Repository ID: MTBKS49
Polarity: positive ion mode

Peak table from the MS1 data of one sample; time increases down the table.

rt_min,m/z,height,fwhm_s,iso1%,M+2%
3.62,683.055,3.9e1,5,-,-
3.63,566.039,6.5e1,7,-,-
3.63,147.044,5.4e1,3,-,-
3.63,673.088,5.0e1,4,-,-
3.63,593.135,4.1e1,4,-,-
3.63,318.034,3.6e1,3,-,-
3.64,353.131,9.1e1,3,-,-
3.64,229.154,8.3e1,3,-,-
3.64,147.935,5.7e1,23,-,-
3.64,202.126,3.8e1,6,-,-
3.65,145.955,1.2e2,71,-,-
3.65,125.965,6.3e1,22,-,-
3.65,112.015,5.0e1,3,-,-
3.65,149.931,4.8e1,4,-,-
3.65,146.064,4.6e1,11,-,-
3.66,133.975,6.2e1,26,-,-
3.67,376.100,7.9e1,5,-,-
3.67,392.075,6.6e1,4,-,-
3.68,836.153,1.7e2,3,47,-
3.68,1481.452,1.7e2,3,-,-
3.68,1503.438,1.6e2,2,72,52
3.68,653.084,1.6e2,5,42,25
3.68,747.238,1.5e2,2,-,-
3.68,440.150,1.5e2,2,-,-
3.68,768.184,1.4e2,3,-,-
3.68,648.074,1.3e2,4,-,-
3.68,652.090,1.0e2,5,-,-
3.68,768.674,9.1e1,3,-,-
3.68,847.129,8.8e1,3,-,-
3.68,833.125,7.7e1,4,54,-
3.68,866.103,7.6e1,4,-,-
3.68,1168.252,7.5e1,3,-,-
3.68,849.119,7.4e1,4,-,-
3.68,422.141,7.2e1,2,-,-
3.68,1537.856,6.9e1,3,-,-
3.68,129.054,6.8e1,4,-,-
3.68,1166.751,5.6e1,3,146,-
3.68,571.088,5.2e1,4,-,-
3.68,1168.751,4.7e1,3,-,-
3.68,813.151,4.5e1,3,50,-
